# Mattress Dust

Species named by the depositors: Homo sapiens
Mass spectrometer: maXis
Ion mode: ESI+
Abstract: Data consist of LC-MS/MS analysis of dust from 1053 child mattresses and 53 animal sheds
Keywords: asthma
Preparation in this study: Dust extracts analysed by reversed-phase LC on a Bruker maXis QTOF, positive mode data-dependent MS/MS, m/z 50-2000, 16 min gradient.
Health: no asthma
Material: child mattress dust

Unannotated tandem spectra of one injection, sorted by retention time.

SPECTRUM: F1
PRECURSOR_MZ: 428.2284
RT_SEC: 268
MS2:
peak(428.228, 100)
peak(426.220, 6)
peak(425.719, 10)
peak(425.210, 6)
peak(287.146, 5)
peak(233.062, 7)
peak(133.088, 6)
//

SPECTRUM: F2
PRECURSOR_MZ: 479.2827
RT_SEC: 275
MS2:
peak(479.284, 100)
peak(477.267, 25)
//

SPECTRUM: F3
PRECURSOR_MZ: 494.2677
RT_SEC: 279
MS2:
peak(494.267, 100)
peak(491.257, 7)
peak(349.174, 5)
peak(177.110, 7)
peak(166.092, 5)
peak(144.077, 4)
//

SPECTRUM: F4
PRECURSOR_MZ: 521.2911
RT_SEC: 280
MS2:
peak(521.290, 100)
peak(479.241, 11)
//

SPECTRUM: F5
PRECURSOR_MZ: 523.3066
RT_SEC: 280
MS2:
peak(523.307, 100)
peak(521.292, 40)
peak(479.244, 7)
//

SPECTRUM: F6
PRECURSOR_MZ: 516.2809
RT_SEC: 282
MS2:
peak(516.279, 100)
peak(514.273, 5)
peak(513.269, 9)
peak(177.107, 5)
//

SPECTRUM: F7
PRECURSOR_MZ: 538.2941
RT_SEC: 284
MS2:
peak(538.294, 100)
peak(535.781, 3)
peak(535.282, 7)
peak(243.122, 5)
peak(221.139, 4)
peak(177.112, 5)
peak(166.084, 5)
peak(144.074, 3)
peak(133.086, 9)
//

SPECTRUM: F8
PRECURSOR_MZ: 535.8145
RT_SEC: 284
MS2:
peak(221.140, 46)
peak(177.113, 100)
peak(144.077, 63)
peak(133.087, 96)
//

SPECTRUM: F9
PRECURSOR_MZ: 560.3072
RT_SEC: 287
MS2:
peak(560.308, 100)
peak(558.301, 4)
peak(557.803, 4)
peak(557.298, 3)
peak(177.112, 6)
peak(166.088, 4)
peak(144.077, 4)
peak(133.087, 5)
//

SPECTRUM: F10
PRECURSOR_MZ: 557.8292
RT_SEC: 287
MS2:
peak(177.109, 68)
peak(166.089, 47)
peak(144.077, 100)
peak(133.087, 44)
//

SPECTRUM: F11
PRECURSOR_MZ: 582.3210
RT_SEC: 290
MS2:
peak(582.322, 100)
peak(579.819, 6)
peak(579.305, 10)
peak(177.108, 4)
peak(166.088, 5)
peak(144.078, 4)
peak(133.086, 5)
//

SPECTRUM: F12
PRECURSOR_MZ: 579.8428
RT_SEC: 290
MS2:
peak(188.100, 32)
peak(177.112, 62)
peak(166.089, 42)
peak(144.077, 100)
peak(133.084, 42)
//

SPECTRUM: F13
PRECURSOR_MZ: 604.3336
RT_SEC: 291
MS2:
peak(604.334, 100)
peak(602.833, 2)
peak(602.326, 2)
peak(601.821, 3)
peak(601.314, 4)
peak(221.140, 6)
peak(188.099, 2)
peak(177.111, 3)
peak(166.089, 3)
peak(144.078, 6)
peak(133.086, 5)
//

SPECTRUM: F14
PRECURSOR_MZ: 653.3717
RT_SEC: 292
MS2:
peak(653.373, 100)
//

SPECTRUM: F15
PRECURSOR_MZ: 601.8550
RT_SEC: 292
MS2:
peak(221.138, 51)
peak(188.100, 71)
peak(177.112, 100)
peak(166.091, 77)
peak(144.077, 89)
peak(133.086, 97)
//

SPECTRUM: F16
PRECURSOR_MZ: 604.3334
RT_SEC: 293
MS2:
peak(604.333, 100)
peak(602.333, 8)
peak(601.340, 9)
peak(133.086, 15)
//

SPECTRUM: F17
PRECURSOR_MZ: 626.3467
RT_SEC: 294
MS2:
peak(626.347, 100)
peak(623.835, 4)
peak(623.342, 4)
peak(265.163, 3)
peak(177.110, 6)
peak(166.089, 9)
peak(144.075, 6)
peak(133.085, 3)
//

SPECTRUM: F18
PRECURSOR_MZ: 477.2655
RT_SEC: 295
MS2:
peak(477.265, 100)
peak(111.040, 5)
//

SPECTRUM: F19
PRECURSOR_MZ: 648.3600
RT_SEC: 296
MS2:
peak(648.361, 100)
peak(645.838, 3)
peak(645.349, 3)
peak(240.109, 1)
peak(221.139, 2)
peak(188.102, 3)
peak(177.111, 5)
peak(166.088, 6)
peak(144.077, 7)
peak(133.087, 5)
//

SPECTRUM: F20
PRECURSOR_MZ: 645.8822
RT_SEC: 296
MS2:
peak(221.141, 35)
peak(210.115, 31)
peak(188.102, 29)
peak(177.112, 100)
peak(175.095, 17)
peak(166.089, 43)
peak(155.098, 20)
peak(144.077, 89)
peak(133.087, 56)
//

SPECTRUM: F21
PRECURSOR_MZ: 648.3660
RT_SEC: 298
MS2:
peak(648.359, 100)
peak(221.134, 11)
peak(177.111, 12)
peak(175.096, 6)
peak(144.076, 11)
peak(133.086, 14)
peak(124.084, 6)
peak(102.068, 6)
//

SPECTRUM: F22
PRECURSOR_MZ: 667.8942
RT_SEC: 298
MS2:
peak(658.382, 18)
peak(523.276, 17)
peak(232.133, 17)
peak(221.137, 24)
peak(210.117, 22)
peak(199.096, 14)
peak(188.103, 44)
peak(177.112, 57)
peak(166.087, 39)
peak(144.076, 100)
peak(133.085, 85)
//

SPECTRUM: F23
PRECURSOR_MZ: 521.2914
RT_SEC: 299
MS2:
peak(521.293, 100)
peak(463.252, 5)
peak(287.146, 3)
peak(271.145, 3)
peak(233.070, 2)
peak(199.096, 3)
peak(155.071, 2)
//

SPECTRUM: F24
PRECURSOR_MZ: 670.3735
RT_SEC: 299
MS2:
peak(670.372, 100)
peak(188.103, 6)
peak(177.110, 10)
peak(166.086, 5)
peak(144.076, 17)
peak(133.086, 20)
//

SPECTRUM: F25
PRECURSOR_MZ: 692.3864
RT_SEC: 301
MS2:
peak(692.384, 100)
peak(221.141, 5)
peak(177.109, 10)
peak(166.089, 7)
peak(144.076, 8)
peak(133.086, 13)
//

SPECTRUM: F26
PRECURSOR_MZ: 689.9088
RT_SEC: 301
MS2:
peak(375.200, 29)
peak(243.123, 41)
peak(188.103, 71)
peak(177.111, 90)
peak(166.088, 61)
peak(144.077, 100)
peak(134.089, 29)
peak(133.087, 84)
peak(124.083, 57)
//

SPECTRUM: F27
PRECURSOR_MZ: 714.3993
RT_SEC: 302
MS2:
peak(714.401, 100)
peak(711.879, 5)
peak(711.373, 4)
peak(177.115, 8)
peak(166.094, 9)
peak(144.077, 5)
peak(133.086, 8)
peak(122.067, 6)
//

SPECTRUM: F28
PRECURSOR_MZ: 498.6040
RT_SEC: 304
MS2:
peak(498.602, 100)
peak(496.931, 57)
peak(496.601, 40)
peak(277.094, 8)
peak(251.077, 14)
peak(233.069, 13)
peak(227.097, 9)
peak(225.068, 8)
peak(221.137, 10)
peak(218.098, 9)
peak(207.053, 9)
peak(189.042, 14)
peak(177.112, 14)
peak(166.091, 18)
peak(161.043, 13)
peak(144.078, 38)
peak(139.032, 11)
peak(133.086, 27)
//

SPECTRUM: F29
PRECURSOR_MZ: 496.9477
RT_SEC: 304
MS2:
peak(482.253, 24)
peak(481.923, 36)
peak(331.174, 23)
peak(277.097, 31)
peak(251.081, 21)
peak(233.067, 40)
peak(188.104, 29)
peak(177.110, 36)
peak(174.073, 48)
peak(166.087, 31)
peak(144.078, 100)
peak(139.033, 26)
peak(133.086, 76)
//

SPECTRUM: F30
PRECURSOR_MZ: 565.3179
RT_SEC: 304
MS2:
peak(565.317, 100)
peak(563.333, 4)
//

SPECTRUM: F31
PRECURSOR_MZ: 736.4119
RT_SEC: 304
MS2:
peak(736.411, 100)
peak(177.111, 11)
peak(166.088, 6)
peak(133.085, 9)
//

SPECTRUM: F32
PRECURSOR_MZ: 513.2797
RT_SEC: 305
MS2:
peak(513.279, 100)
peak(511.606, 57)
peak(511.276, 68)
peak(375.197, 8)
peak(277.093, 14)
peak(233.071, 14)
peak(210.114, 10)
peak(189.041, 8)
peak(188.106, 10)
peak(177.112, 26)
peak(166.090, 29)
peak(161.048, 9)
peak(144.078, 23)
peak(140.029, 8)
peak(139.034, 10)
peak(133.086, 28)
peak(126.025, 8)
//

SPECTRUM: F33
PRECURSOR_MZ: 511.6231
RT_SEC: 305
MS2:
peak(479.240, 22)
peak(277.096, 33)
peak(262.124, 20)
peak(251.077, 21)
peak(240.109, 30)
peak(233.070, 43)
peak(232.130, 23)
peak(227.104, 24)
peak(221.136, 20)
peak(218.099, 36)
peak(189.041, 19)
peak(177.112, 98)
peak(175.095, 18)
peak(166.089, 62)
peak(152.057, 19)
peak(144.076, 100)
peak(133.086, 58)
peak(122.065, 18)
//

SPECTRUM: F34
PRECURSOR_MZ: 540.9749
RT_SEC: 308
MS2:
peak(526.287, 19)
peak(419.227, 21)
peak(391.187, 26)
peak(277.096, 36)
peak(232.128, 38)
peak(221.138, 33)
peak(210.111, 25)
peak(188.105, 41)
peak(184.057, 19)
peak(177.113, 87)
peak(174.073, 26)
peak(166.090, 100)
peak(155.095, 19)
peak(144.078, 83)
peak(137.049, 21)
peak(133.087, 79)
//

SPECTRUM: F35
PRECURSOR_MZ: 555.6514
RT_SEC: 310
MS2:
peak(540.606, 25)
peak(419.223, 22)
peak(277.091, 20)
peak(251.081, 31)
peak(233.067, 31)
peak(232.128, 30)
peak(221.136, 24)
peak(196.081, 18)
peak(188.106, 33)
peak(177.111, 80)
peak(166.089, 100)
peak(161.046, 33)
peak(152.059, 21)
peak(144.079, 57)
peak(133.086, 80)
//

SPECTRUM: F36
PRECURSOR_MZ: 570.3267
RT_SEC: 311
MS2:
peak(555.287, 26)
peak(551.292, 22)
peak(479.246, 24)
peak(331.169, 28)
peak(262.124, 44)
peak(254.142, 25)
peak(240.108, 30)
peak(232.125, 29)
peak(221.139, 50)
peak(210.112, 38)
peak(207.052, 25)
peak(188.102, 38)
peak(177.113, 81)
peak(166.089, 100)
peak(144.077, 78)
peak(133.086, 92)
peak(124.082, 27)
peak(122.066, 25)
//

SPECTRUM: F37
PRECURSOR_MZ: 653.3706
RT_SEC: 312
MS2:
peak(653.370, 100)
peak(595.326, 7)
peak(166.092, 6)
//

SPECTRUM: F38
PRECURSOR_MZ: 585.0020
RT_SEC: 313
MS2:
peak(581.795, 21)
peak(570.635, 22)
peak(419.215, 21)
peak(240.105, 33)
peak(233.069, 24)
peak(221.137, 21)
peak(216.121, 26)
peak(210.113, 30)
peak(199.096, 19)
peak(191.768, 22)
peak(188.103, 39)
peak(177.112, 69)
peak(166.089, 61)
peak(161.051, 22)
peak(144.076, 86)
peak(133.085, 100)
peak(122.062, 23)
//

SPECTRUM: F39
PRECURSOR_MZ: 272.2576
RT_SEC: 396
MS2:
peak(272.257, 100)
peak(104.072, 19)
//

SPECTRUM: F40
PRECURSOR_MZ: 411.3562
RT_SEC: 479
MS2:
peak(371.152, 3)
peak(299.229, 6)
peak(282.204, 12)
peak(281.222, 7)
peak(187.106, 12)
peak(172.084, 3)
peak(171.083, 12)
peak(170.081, 100)
peak(169.097, 12)
peak(154.057, 13)
peak(153.055, 98)
peak(152.071, 30)
peak(142.086, 3)
peak(126.062, 3)
peak(125.061, 26)
peak(124.075, 15)
peak(110.063, 3)
peak(107.051, 3)
//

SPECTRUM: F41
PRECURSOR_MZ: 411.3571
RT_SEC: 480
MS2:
peak(371.160, 2)
peak(299.230, 9)
peak(283.204, 4)
peak(282.203, 4)
peak(281.219, 5)
peak(187.108, 7)
peak(172.091, 3)
peak(171.084, 8)
peak(170.081, 79)
peak(169.098, 7)
peak(154.058, 10)
peak(153.055, 100)
peak(152.072, 34)
peak(142.086, 4)
peak(126.064, 8)
peak(125.061, 32)
peak(124.077, 14)
peak(110.061, 3)
//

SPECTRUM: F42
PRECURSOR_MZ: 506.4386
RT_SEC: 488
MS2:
peak(506.441, 34)
peak(504.358, 5)
peak(503.356, 4)
peak(430.323, 8)
peak(429.316, 100)
peak(407.335, 5)
peak(269.301, 7)
peak(268.299, 32)
peak(177.107, 4)
//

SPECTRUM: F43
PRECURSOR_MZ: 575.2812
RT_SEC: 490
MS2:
peak(575.282, 100)
peak(456.334, 5)
peak(455.327, 13)
peak(233.187, 5)
peak(193.046, 6)
//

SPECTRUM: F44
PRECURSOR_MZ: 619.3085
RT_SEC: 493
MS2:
peak(619.308, 100)
peak(539.358, 1)
peak(500.356, 2)
peak(499.362, 6)
peak(239.084, 1)
//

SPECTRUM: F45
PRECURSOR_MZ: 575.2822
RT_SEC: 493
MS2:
peak(575.282, 100)
peak(573.344, 5)
peak(455.334, 14)
peak(177.111, 4)
//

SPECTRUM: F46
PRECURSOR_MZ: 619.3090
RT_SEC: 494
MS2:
peak(619.310, 100)
peak(539.351, 2)
peak(501.361, 1)
peak(500.359, 3)
peak(499.360, 9)
peak(294.310, 1)
peak(265.098, 1)
peak(133.086, 2)
//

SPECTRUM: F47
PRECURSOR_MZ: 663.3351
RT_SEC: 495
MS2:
peak(663.335, 100)
peak(661.444, 2)
peak(583.386, 1)
peak(563.402, 1)
peak(562.399, 1)
peak(544.393, 2)
peak(543.386, 4)
peak(294.313, 1)
//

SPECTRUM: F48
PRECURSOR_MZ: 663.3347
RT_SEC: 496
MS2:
peak(663.336, 100)
peak(563.405, 3)
peak(544.388, 3)
peak(543.382, 9)
peak(309.277, 2)
peak(295.329, 1)
peak(294.314, 2)
//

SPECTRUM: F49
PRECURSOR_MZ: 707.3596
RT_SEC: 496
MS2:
peak(707.361, 100)
peak(705.469, 3)
peak(607.426, 4)
peak(606.426, 2)
peak(605.424, 2)
peak(587.398, 3)
//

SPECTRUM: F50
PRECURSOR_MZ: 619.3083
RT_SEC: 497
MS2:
peak(619.308, 100)
peak(617.418, 7)
peak(499.368, 6)
peak(294.313, 11)
peak(177.110, 9)
peak(133.086, 6)
//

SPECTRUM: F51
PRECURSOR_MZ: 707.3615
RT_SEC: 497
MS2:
peak(707.362, 100)
peak(705.470, 1)
peak(607.424, 3)
peak(606.424, 3)
peak(605.418, 3)
peak(588.416, 1)
peak(587.406, 4)
peak(177.110, 1)
peak(133.082, 1)
//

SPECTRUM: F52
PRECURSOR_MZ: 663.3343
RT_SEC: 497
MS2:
peak(663.333, 100)
peak(661.448, 3)
peak(544.384, 2)
peak(543.381, 9)
peak(294.312, 2)
peak(177.109, 2)
//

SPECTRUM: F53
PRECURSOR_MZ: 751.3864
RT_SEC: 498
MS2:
peak(751.386, 100)
peak(651.454, 3)
peak(650.458, 2)
peak(632.433, 3)
peak(631.439, 3)
//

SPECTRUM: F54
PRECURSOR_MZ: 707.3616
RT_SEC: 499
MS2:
peak(707.363, 100)
peak(705.468, 6)
peak(608.424, 3)
peak(607.430, 5)
peak(606.421, 4)
peak(605.413, 3)
peak(588.419, 3)
peak(587.411, 4)
//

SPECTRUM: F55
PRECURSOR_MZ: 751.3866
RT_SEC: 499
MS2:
peak(751.387, 100)
peak(651.451, 4)
peak(649.445, 3)
peak(631.433, 4)
peak(144.072, 3)
peak(133.089, 3)
//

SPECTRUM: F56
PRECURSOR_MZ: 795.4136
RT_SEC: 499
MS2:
peak(795.412, 100)
peak(696.469, 6)
peak(695.488, 7)
peak(694.484, 7)
//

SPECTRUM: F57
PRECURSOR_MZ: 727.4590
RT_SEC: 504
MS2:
peak(727.457, 100)
peak(649.444, 7)
//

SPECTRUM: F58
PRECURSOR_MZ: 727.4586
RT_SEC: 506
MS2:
peak(727.457, 100)
//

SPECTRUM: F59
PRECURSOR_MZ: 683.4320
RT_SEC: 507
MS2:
peak(683.434, 100)
//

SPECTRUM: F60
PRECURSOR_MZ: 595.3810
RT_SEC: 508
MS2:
peak(595.381, 100)
peak(509.272, 2)
//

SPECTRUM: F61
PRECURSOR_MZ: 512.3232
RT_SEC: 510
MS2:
peak(512.323, 100)
peak(510.341, 8)
peak(509.330, 15)
peak(390.214, 5)
peak(377.204, 6)
peak(333.185, 6)
peak(221.134, 5)
peak(144.078, 6)
//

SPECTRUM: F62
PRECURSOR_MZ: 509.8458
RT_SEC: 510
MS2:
peak(508.332, 42)
peak(507.328, 100)
peak(421.216, 4)
peak(397.165, 3)
peak(389.217, 3)
peak(333.192, 3)
peak(331.168, 4)
peak(289.162, 5)
peak(243.118, 4)
peak(215.089, 4)
peak(133.088, 7)
peak(127.034, 3)
//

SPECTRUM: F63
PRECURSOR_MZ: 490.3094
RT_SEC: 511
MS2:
peak(490.308, 100)
peak(488.361, 20)
peak(487.360, 21)
peak(451.198, 6)
peak(377.214, 5)
peak(289.161, 6)
peak(177.112, 9)
peak(166.085, 5)
peak(133.087, 6)
//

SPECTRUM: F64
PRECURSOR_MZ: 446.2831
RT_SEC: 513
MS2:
peak(446.283, 100)
peak(444.337, 21)
peak(443.329, 11)
peak(289.156, 9)
peak(283.258, 7)
peak(133.082, 12)
//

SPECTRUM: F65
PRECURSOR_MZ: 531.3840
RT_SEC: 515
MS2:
peak(531.385, 100)
peak(529.367, 11)
//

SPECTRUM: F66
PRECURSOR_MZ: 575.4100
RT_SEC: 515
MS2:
peak(575.410, 100)
peak(573.397, 14)
//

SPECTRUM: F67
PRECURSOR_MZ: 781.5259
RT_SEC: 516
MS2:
peak(781.525, 100)
//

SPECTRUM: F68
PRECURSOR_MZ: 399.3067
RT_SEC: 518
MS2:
peak(399.305, 100)
peak(397.291, 12)
peak(311.305, 6)
peak(310.308, 11)
peak(309.276, 12)
//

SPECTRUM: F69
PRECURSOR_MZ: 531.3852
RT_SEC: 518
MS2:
peak(531.386, 100)
peak(529.370, 14)
//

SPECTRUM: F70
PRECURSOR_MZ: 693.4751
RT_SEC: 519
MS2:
peak(693.475, 100)
peak(693.370, 1)
//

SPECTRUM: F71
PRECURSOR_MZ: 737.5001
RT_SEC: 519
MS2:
peak(737.850, 5)
peak(737.500, 100)
//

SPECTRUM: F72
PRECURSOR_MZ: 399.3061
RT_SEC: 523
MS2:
peak(399.306, 100)
peak(397.288, 5)
peak(311.289, 3)
peak(309.276, 7)
peak(296.327, 12)
//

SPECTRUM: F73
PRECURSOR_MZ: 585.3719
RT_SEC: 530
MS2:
peak(585.370, 100)
peak(583.270, 3)
peak(582.361, 3)
peak(377.207, 5)
peak(334.194, 4)
peak(333.183, 4)
peak(289.162, 6)
peak(210.116, 3)
peak(188.101, 4)
peak(177.111, 8)
peak(166.090, 5)
peak(133.087, 6)
//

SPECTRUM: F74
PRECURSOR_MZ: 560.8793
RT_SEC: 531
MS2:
peak(463.251, 33)
peak(443.303, 30)
peak(413.287, 24)
peak(399.264, 32)
peak(377.211, 63)
peak(375.192, 31)
peak(333.185, 56)
peak(289.161, 41)
peak(221.136, 89)
peak(179.126, 25)
peak(177.111, 93)
peak(166.090, 60)
peak(155.100, 23)
peak(144.075, 100)
peak(133.087, 81)
//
